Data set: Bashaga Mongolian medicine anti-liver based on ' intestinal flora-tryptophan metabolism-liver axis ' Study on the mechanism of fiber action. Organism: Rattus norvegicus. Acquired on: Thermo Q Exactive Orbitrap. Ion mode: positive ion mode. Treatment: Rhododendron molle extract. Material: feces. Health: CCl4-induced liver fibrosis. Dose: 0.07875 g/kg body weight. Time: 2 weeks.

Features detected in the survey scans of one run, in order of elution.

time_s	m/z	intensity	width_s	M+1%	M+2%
580	308.2582	7.6e5	9	-	-
580	441.8313	7.5e5	9	-	-
580	419.3149	6.8e5	28	-	-
580	825.5530	3.7e5	9	-	-
580	404.2491	3.4e5	17	-	-
580	130.1542	3.1e5	28	-	-
580	464.3735	2.9e5	17	-	-
580	345.7059	2.7e5	36	-	-
580	363.2888	2.5e5	15	-	-
580	409.2719	1.8e5	13	-	-
580	317.2475	1.8e5	17	-	-
582	380.3006	2.2e6	11	-	-
582	820.5984	1.8e6	9	48	-
582	344.3159	1.8e6	9	-	-
582	385.2560	1.1e6	9	-	-
582	429.3731	9.4e5	36	-	-
582	421.7944	7.6e5	11	-	-
582	112.5199	6.8e5	32	-	-
582	471.3090	6.3e5	11	-	-
582	341.3049	4.4e5	15	-	-
584	776.5723	2.4e6	11	41	11
584	388.2224	1.8e6	21	13	-
584	300.2896	1.7e6	9	-	-
584	467.3133	7.5e5	11	-	-
584	781.5265	7.2e5	6	-	-
584	427.3206	5.9e5	19	-	-
584	501.3393	5.0e5	9	-	-
586	217.1952	2.4e6	9	-	-
586	203.1795	2.2e6	9	-	-
586	383.3308	2.0e6	11	36	-
586	219.1744	1.8e6	9	-	-
586	247.2056	1.6e6	9	-	-
586	189.1639	1.6e6	9	-	-
586	207.1745	1.6e6	9	-	-
586	221.1900	1.5e6	9	-	-
586	233.1900	1.3e6	9	-	-
586	336.2741	1.2e6	9	-	-
586	195.1745	1.2e6	11	-	-
586	215.1794	1.1e6	11	-	-
586	365.3201	9.7e5	13	-	-
586	201.1638	9.7e5	11	-	-
586	341.2298	9.5e5	9	-	-
586	737.5015	9.5e5	9	-	-
586	229.1950	9.0e5	11	-	-
586	245.1898	8.2e5	9	-	-
586	191.1794	7.7e5	11	-	-
586	352.2844	6.5e5	6	-	-
586	205.1588	6.4e5	11	-	-
586	542.5144	5.9e5	30	-	-
586	358.2949	5.7e5	30	-	-
586	315.2683	5.6e5	11	-	-
586	261.2213	4.6e5	73	-	-
586	271.2055	4.1e5	9	-	-
586	440.3600	3.8e5	23	-	-
586	520.3844	3.6e5	30	-	-
586	257.2263	3.5e5	66	-	-
586	107.0860	3.3e5	13	-	-
586	505.3898	2.8e5	11	-	-
586	376.2592	2.3e5	15	-	-
586	661.4639	2.3e5	15	-	-
586	427.2668	2.2e5	28	-	-
586	111.0808	2.2e5	17	-	-
586	339.3452	2.1e5	26	-	-
586	418.2691	2.1e5	38	-	-
586	446.7658	2.0e5	24	-	-
586	891.5191	1.8e5	13	-	-
588	525.3398	2.0e6	34	24	-
588	497.3603	1.6e6	21	-	-
588	501.3555	1.4e6	11	-	-
588	340.2846	1.2e6	11	-	-
588	200.2275	8.9e5	41	-	-
588	259.1904	8.5e5	135	-	-
588	319.2478	5.8e5	13	-	-
588	775.4376	5.7e5	30	52	-
588	381.3514	4.8e5	17	-	-
588	399.3609	4.7e5	38	-	-
588	453.3689	4.5e5	13	-	-
588	395.3673	4.1e5	24	-	-
588	441.2616	2.7e5	13	-	-
588	243.2108	2.5e5	49	-	-
588	670.3637	2.1e5	24	-	-
588	482.4568	1.8e5	28	-	-
591	388.7240	8.5e5	24	-	-
591	693.4740	6.4e5	11	-	-
591	461.3623	4.9e5	13	-	-
591	273.2574	2.4e5	11	-	-
591	444.3551	2.1e5	13	-	-
593	451.3180	2.0e6	6	33	-
593	314.3052	1.8e6	9	-	-
593	419.3518	1.2e6	23	-	-
593	397.3100	1.2e6	9	-	-
593	649.4481	1.0e6	9	-	-
593	481.3285	8.7e5	17	-	-
593	702.4984	7.9e5	9	-	-
593	475.3514	7.1e5	13	-	-
593	110.5221	5.2e5	30	-	-
593	370.4044	3.7e5	36	-	-
593	554.5143	3.0e5	11	-	-
593	343.2956	2.3e5	13	-	-
593	797.4179	1.9e5	13	-	-
593	336.2378	1.8e5	23	-	-
595	428.4461	2.4e6	15	40	-
595	280.2634	2.2e6	11	18	-
595	293.2474	1.6e6	9	19	-
595	423.2890	1.4e6	11	-	-
595	605.4226	1.2e6	9	-	-
595	504.3058	3.3e5	36	-	-
595	242.2478	3.3e5	19	-	-
595	490.3612	3.1e5	11	-	-
597	391.3206	1.7e6	11	-	-
597	461.2878	1.5e6	45	65	-
597	480.3208	1.1e6	9	-	-
597	413.3415	9.2e5	15	22	-
597	307.2632	9.1e5	11	-	-
597	658.4732	8.9e5	17	-	-
597	417.3362	8.2e5	19	-	-
597	367.3361	5.2e5	21	-	-
597	539.4153	4.3e5	11	-	-
597	336.3260	3.8e5	11	-	-
597	483.3448	3.6e5	21	-	-
597	289.2161	2.1e5	26	-	-
597	373.2725	2.0e5	11	-	-
599	411.3621	1.8e6	17	31	-
599	561.3967	1.3e6	9	-	-
599	369.3154	1.1e6	6	-	-
599	393.3513	9.9e5	9	32	-
599	435.3469	5.3e5	17	-	-
599	445.3312	2.8e5	13	-	-
601	441.2975	2.3e6	9	30	-
601	425.3415	2.0e6	11	35	-
601	591.3657	1.9e6	6	-	-
601	314.2689	1.8e6	9	-	-
601	569.3838	1.6e6	6	-	-
601	517.3711	1.6e6	11	26	-
601	401.3416	1.5e6	11	-	-
601	550.3867	1.5e6	11	32	-
601	614.4471	1.4e6	11	-	-
601	389.3049	1.1e6	11	-	-
601	359.3057	7.7e5	13	-	-
601	495.3081	6.7e5	11	-	-
601	495.3888	6.3e5	9	-	-
601	503.3337	5.1e5	8	-	-
601	354.4094	4.8e5	51	-	-
601	420.3554	3.3e5	15	-	-
601	501.3919	3.3e5	13	-	-
603	473.3451	2.5e6	8	-	-
603	303.2318	2.1e6	8	-	-
603	379.2845	1.6e6	8	-	-
603	439.3208	1.5e6	11	-	-
603	451.3634	9.6e5	8	-	-
603	833.4791	6.9e5	23	47	-
603	351.2894	5.0e5	8	-	-
603	323.2943	2.8e5	13	-	-
603	375.2892	2.0e5	13	-	-
606	322.2740	2.2e6	6	-	-
606	407.3367	1.9e6	8	-	-
606	570.4203	1.9e6	8	34	-
606	437.3029	7.4e5	8	-	-
606	371.2952	6.3e5	11	-	-
606	413.3050	5.6e5	13	-	-
606	130.1541	4.6e5	34	-	-
606	174.9569	2.8e5	43	-	-
606	533.2934	2.5e5	28	-	-
606	515.4124	2.4e5	26	-	-
606	364.2328	2.3e5	23	-	-
608	397.3427	2.3e6	11	-	-
608	455.3135	2.1e6	11	31	-
608	415.3206	1.3e6	11	30	-
608	336.3107	1.3e6	8	-	-
608	297.2405	1.1e6	11	-	-
608	398.3863	5.5e5	38	-	-
608	531.3498	5.0e5	8	-	-
608	111.0444	2.9e5	41	-	-
610	479.3135	1.9e6	13	-	-
610	421.3099	1.1e6	8	-	-
610	376.2842	6.8e5	13	-	-
610	305.2473	3.9e5	19	-	-
610	425.3047	2.9e5	11	-	-
610	591.4609	2.4e5	47	-	-
610	702.5351	2.0e5	17	-	-
612	335.1513	1.4e6	6	-	-
612	446.3263	1.1e6	13	-	-
612	471.3465	9.5e5	13	-	-
612	631.4543	7.4e5	28	-	-
612	495.3447	7.0e5	19	-	-
612	663.4804	6.2e5	15	42	-
612	556.5298	3.4e5	32	-	-
612	514.3544	2.9e5	15	-	-
612	716.4423	2.4e5	13	-	-
612	287.2693	2.3e5	19	-	-
614	467.3845	2.5e6	9	-	-
614	285.2424	2.4e6	9	-	-
614	441.3365	2.2e6	11	32	-
614	307.2243	2.1e6	6	-	-
614	423.2892	1.3e6	9	-	-
614	463.2785	1.1e6	9	-	-
614	423.3257	1.1e6	11	-	-
614	487.3242	1.1e6	9	-	-
614	358.3315	9.1e5	6	-	-
614	112.5192	9.0e5	51	-	-
614	467.3272	8.6e5	6	-	-
614	381.3152	5.7e5	19	-	-
614	487.3764	4.5e5	13	-	-
614	395.3308	3.8e5	26	-	-
614	241.1798	3.1e5	43	-	-
614	235.2056	2.6e5	13	-	-
616	267.2682	2.3e6	9	-	-
616	425.3415	2.2e6	11	-	-
616	285.2787	1.6e6	9	-	-
616	397.3829	1.5e6	47	-	-
616	633.4701	1.4e6	9	-	-
616	443.3519	1.0e6	15	-	-
616	112.5181	5.8e5	13	-	-
616	179.1432	5.2e5	21	-	-
616	412.2889	3.3e5	9	-	-
616	207.1746	3.1e5	15	-	-
616	215.9834	2.2e5	38	-	-
616	429.2611	2.2e5	13	-	-
616	487.3406	1.9e5	30	-	-
618	443.2980	1.8e6	9	-	-
618	264.2403	1.7e6	19	-	-
618	277.2163	1.6e6	15	-	-
618	442.4618	1.4e6	19	33	-
618	110.5221	9.8e5	11	-	-
618	165.0911	8.5e5	13	-	-
618	284.9108	6.5e5	66	-	-
618	352.3208	6.3e5	15	-	-
618	537.3951	5.9e5	60	-	-
618	481.3296	4.6e5	13	-	-
618	891.5199	3.7e5	28	57	-
618	470.2755	3.1e5	47	-	-
618	532.4115	2.5e5	43	-	-
618	696.5759	2.4e5	28	-	-
618	558.3846	2.1e5	32	-	-
620	427.3032	1.3e6	11	-	-
620	490.3089	1.1e6	28	64	-
620	387.3105	5.8e5	13	-	-
620	374.3033	4.9e5	17	-	-
620	153.9934	3.8e5	70	-	-
620	286.9064	3.7e5	47	-	-
620	302.3053	3.6e5	58	-	-
620	147.0653	3.6e5	124	-	-
620	412.2331	3.0e5	34	-	-
620	644.4212	2.9e5	17	-	-
623	427.3572	2.2e6	26	-	-
623	443.3146	2.2e6	6	-	-
623	186.9811	2.0e6	79	-	-
623	441.2998	1.8e6	9	-	-
623	399.2717	1.7e6	11	-	-
623	457.3675	1.4e6	9	-	-
623	328.2847	1.3e6	6	-	-
623	158.9862	1.2e6	49	-	-
623	223.9885	1.2e6	85	-	-
623	553.4080	1.2e6	28	-	-
623	191.1068	1.1e6	11	-	-
623	702.2129	9.5e5	21	67	46
623	445.1201	9.5e5	9	-	-
623	328.3210	8.1e5	9	-	-
623	114.0169	7.8e5	47	-	-
623	311.2944	5.9e5	9	-	-
623	142.9868	5.6e5	49	-	-
623	117.9598	3.9e5	40	-	-
623	188.9787	3.8e5	41	-	-
623	185.9890	3.4e5	38	-	-
623	100.0136	3.2e5	21	-	-
623	155.9924	3.2e5	38	-	-
625	367.2820	2.3e6	6	-	-
625	120.0258	1.5e6	56	-	-
625	367.1891	1.4e6	11	-	-
625	140.9957	1.1e6	58	-	-
625	132.0353	1.0e6	43	-	-
625	383.3672	9.7e5	19	-	-
625	121.0236	7.7e5	41	-	-
625	479.2774	7.1e5	9	-	-
625	129.0548	7.0e5	113	-	-
625	201.9758	6.5e5	66	-	-
625	293.2839	5.1e5	15	-	-
625	153.0110	4.2e5	62	-	-
625	100.9571	3.8e5	36	-	-
625	143.9590	3.1e5	45	-	-
625	508.3765	3.0e5	13	-	-
625	199.1695	3.0e5	11	-	-
625	113.5187	2.8e5	23	-	-
625	101.5092	2.8e5	26	-	-
625	345.7058	2.7e5	21	-	-
625	139.9936	2.3e5	13	-	-
625	268.2634	2.1e5	11	-	-
627	342.3003	2.3e6	9	-	-
627	415.3570	2.2e6	11	-	-
627	398.2318	1.2e6	11	-	-
627	453.3344	1.1e6	11	32	-
627	340.2846	9.8e5	17	-	-
627	562.5670	8.1e5	13	36	-
627	196.0170	7.6e5	47	-	-
627	140.9856	4.5e5	71	-	-
627	178.9909	3.9e5	70	-	-
627	145.9806	3.7e5	34	-	-
627	772.6138	3.7e5	15	-	-
627	316.2847	3.6e5	66	-	-
627	167.9863	2.9e5	19	-	-
629	355.2454	1.5e6	9	-	-
629	111.5194	1.4e6	43	-	-
629	350.2900	1.3e6	9	-	-
629	380.3158	1.0e6	6	-	-
629	358.2750	8.8e5	13	-	-
629	273.2575	7.3e5	13	-	-
629	333.2635	5.8e5	9	-	-
629	198.0173	3.0e5	26	-	-
629	554.4114	2.9e5	28	-	-
629	721.4870	2.6e5	28	-	-
629	616.5668	2.0e5	26	-	-
631	465.3339	2.4e6	9	22	-
631	294.2791	2.1e6	11	23	-
631	407.3309	2.0e6	11	27	-
631	451.3183	2.0e6	9	40	-
631	329.2475	1.9e6	8	-	-
631	143.9810	1.7e6	62	-	-
631	109.5220	1.1e6	43	-	-
631	372.3191	9.5e5	150	-	-
631	165.9830	9.2e5	100	-	-
631	152.9950	7.6e5	38	-	-
631	201.2353	6.1e5	133	-	-
631	330.3001	5.5e5	21	-	-
631	142.9837	5.2e5	66	-	-
631	165.9910	5.0e5	66	-	-
631	522.4882	4.6e5	17	-	-
631	331.2068	4.4e5	45	-	-
631	133.0331	4.4e5	58	-	-
631	552.4991	4.3e5	15	-	-
631	629.4385	4.0e5	60	-	-
631	425.3787	3.9e5	28	-	-
631	484.2747	3.3e5	66	-	-
631	111.0394	3.2e5	15	-	-
631	483.3445	2.9e5	11	-	-
631	433.3311	2.9e5	11	-	-
631	461.3625	2.9e5	17	-	-
631	203.9712	2.8e5	47	-	-
631	632.4571	2.8e5	24	-	-
631	235.1329	2.6e5	153	-	-
631	569.3832	2.6e5	8	-	-
633	409.3467	2.4e6	11	37	-
633	336.2896	1.8e6	8	-	-
633	100.5105	1.6e6	43	-	-
633	417.2994	1.6e6	15	-	-
633	440.2895	1.1e6	6	-	-
633	115.9645	8.8e5	41	-	-
633	428.3606	7.4e5	26	-	-
633	179.9856	6.7e5	43	-	-
633	485.3242	5.7e5	28	-	-
633	344.3159	4.4e5	15	-	-
633	728.5877	4.3e5	15	-	-
633	111.9848	4.3e5	32	-	-
633	221.0121	3.0e5	17	-	-
633	631.3584	2.7e5	66	-	-
633	440.2280	2.5e5	19	-	-
635	377.3417	5.7e5	13	-	-
635	108.5180	5.5e5	41	-	-
635	427.2458	4.4e5	8	-	-
637	309.2423	1.9e6	13	-	-
637	429.3362	1.8e6	15	26	-
637	390.3000	1.6e6	9	-	-
637	112.5200	1.6e6	38	-	-
637	413.3256	9.0e5	23	-	-
637	381.3150	7.8e5	9	-	-
637	111.0166	3.4e5	36	-	-
640	372.3472	1.9e6	9	-	-
640	397.3466	1.0e6	15	36	-
640	497.3240	8.3e5	23	46	-
640	226.0121	8.0e5	81	-	-
640	352.1777	6.5e5	11	-	-
640	517.2943	6.1e5	36	-	-
640	655.4503	6.0e5	21	75	-
640	182.0224	4.2e5	58	-	-
640	677.4615	3.8e5	34	-	-
640	324.2016	3.2e5	58	-	-
640	228.0075	3.2e5	45	-	-
640	316.1832	3.1e5	30	-	-
640	172.9565	3.1e5	40	-	-
640	418.2694	2.8e5	32	-	-
642	378.3344	9.6e5	11	38	-
642	633.4362	8.0e5	21	67	-
642	427.3189	6.6e5	11	-	-
642	635.9138	4.5e5	19	64	-
642	142.9912	4.4e5	51	-	-
642	684.5614	4.1e5	11	-	-
642	158.1905	3.8e5	64	-	-
642	412.2328	3.0e5	32	-	-
642	116.1073	2.9e5	32	-	-
644	311.2579	2.4e6	13	-	-
644	333.2399	2.1e6	13	-	-
644	611.4240	1.8e6	24	57	-
644	573.3337	1.5e6	6	-	-
644	663.4229	1.1e6	24	-	-
644	591.8881	1.1e6	19	68	-
644	613.9008	9.2e5	26	62	-
644	133.5302	6.8e5	41	-	-
644	306.2792	6.8e5	22	-	-
644	139.0503	3.5e5	103	-	-
644	243.1204	3.1e5	41	-	-
644	280.2352	3.0e5	9	-	-
